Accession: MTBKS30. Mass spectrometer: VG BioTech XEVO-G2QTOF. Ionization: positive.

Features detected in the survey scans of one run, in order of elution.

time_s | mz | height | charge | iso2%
310 | 190.961 | 1.2e2 | - | -
310 | 314.136 | 3.4e2 | - | -
310 | 254.158 | 2.2e2 | - | -
310 | 111.520 | 1.6e2 | - | -
310 | 812.372 | 1.5e2 | - | -
310 | 199.031 | 1.3e2 | - | -
310 | 130.048 | 1.2e2 | - | -
310 | 130.007 | 3.9e2 | - | -
310 | 314.142 | 2.7e2 | - | -
310 | 169.973 | 2.5e2 | - | -
310 | 365.131 | 1.8e2 | - | -
310 | 155.106 | 2.3e2 | - | -
310 | 254.147 | 1.7e2 | - | -
310 | 195.138 | 1.7e2 | - | -
311 | 188.960 | 1.4e2 | - | -
311 | 159.961 | 1.6e2 | - | -
311 | 184.984 | 2.2e2 | - | -
311 | 509.177 | 2.0e2 | - | -
311 | 153.013 | 1.2e2 | - | -
311 | 110.019 | 3.6e2 | - | -
311 | 128.954 | 1.8e2 | - | -
311 | 572.267 | 2.9e2 | - | -
311 | 102.012 | 2.1e2 | - | -
311 | 572.260 | 1.6e2 | - | -
311 | 211.131 | 1.4e2 | - | -
311 | 569.228 | 1.4e2 | - | -
312 | 365.139 | 3.5e2 | - | -
312 | 536.232 | 2.3e2 | - | -
312 | 209.151 | 1.7e2 | - | -
312 | 569.249 | 1.4e2 | - | -
312 | 90.506 | 1.4e2 | - | -
312 | 154.988 | 1.6e2 | - | -
312 | 169.977 | 3.4e2 | - | -
312 | 267.176 | 1.8e2 | - | -
312 | 766.354 | 1.2e2 | - | -
312 | 171.993 | 1.3e2 | - | -
313 | 155.103 | 1.9e2 | - | -
313 | 195.137 | 1.3e2 | - | -
313 | 572.267 | 2.5e2 | - | -
313 | 182.983 | 1.3e2 | - | -
314 | 463.198 | 2.5e2 | - | -
314 | 224.164 | 1.9e2 | - | -
314 | 487.269 | 1.9e2 | - | -
314 | 442.269 | 1.8e2 | - | -
314 | 89.507 | 1.4e2 | - | -
314 | 778.342 | 1.2e2 | - | -
314 | 122.028 | 3.4e2 | - | -
314 | 469.255 | 2.2e2 | - | -
314 | 171.989 | 1.6e2 | - | -
315 | 283.164 | 3.9e2 | - | -
315 | 585.240 | 3.5e2 | - | -
315 | 163.040 | 1.4e2 | - | -
315 | 277.633 | 1.3e2 | - | -
315 | 209.153 | 1.3e2 | - | -
315 | 99.079 | 1.2e2 | - | -
316 | 125.057 | 2.8e2 | - | -
316 | 149.931 | 1.6e2 | - | -
317 | 400.650 | 3.6e2 | 2 | -
318 | 125.060 | 1.9e2 | - | -
318 | 188.958 | 1.6e2 | - | -
318 | 130.047 | 1.3e2 | - | -
319 | 388.674 | 3.7e2 | - | -
320 | 451.252 | 2.5e2 | - | -
320 | 147.931 | 1.2e2 | - | -
320 | 532.209 | 1.2e2 | - | -
321 | 123.079 | 3.1e2 | - | -
321 | 363.130 | 1.4e2 | - | -
322 | 351.161 | 3.2e2 | - | -
322 | 585.238 | 1.3e2 | - | -
323 | 533.233 | 3.9e2 | 1 | -
323 | 720.305 | 2.4e2 | - | -
323 | 143.038 | 1.8e2 | - | -
323 | 128.952 | 1.4e2 | - | -
323 | 471.286 | 1.3e2 | - | -
323 | 333.145 | 1.3e2 | - | -
325 | 489.281 | 2.6e2 | - | -
325 | 501.323 | 2.4e2 | - | -
326 | 812.447 | 1.9e2 | - | -
326 | 182.986 | 1.3e2 | - | -
326 | 619.253 | 1.2e2 | - | -
326 | 190.959 | 1.2e2 | - | -
327 | 405.276 | 3.3e2 | 1 | -
327 | 90.505 | 1.2e2 | - | -
327 | 186.955 | 2.8e2 | - | -
327 | 520.291 | 1.6e2 | - | -
327 | 137.133 | 3.0e2 | - | -
327 | 488.208 | 2.3e2 | - | -
327 | 567.220 | 1.5e2 | - | -
327 | 798.364 | 1.3e2 | - | -
328 | 494.296 | 2.9e2 | - | -
328 | 608.270 | 2.0e2 | - | -
328 | 483.307 | 1.6e2 | - | -
328 | 778.368 | 1.4e2 | - | -
328 | 155.106 | 2.2e2 | - | -
328 | 171.101 | 1.8e2 | - | -
328 | 1040.532 | 1.6e2 | - | -
328 | 153.128 | 1.6e2 | - | -
328 | 127.038 | 1.2e2 | - | -
329 | 575.280 | 3.1e2 | 1 | -
329 | 535.229 | 1.2e2 | - | -
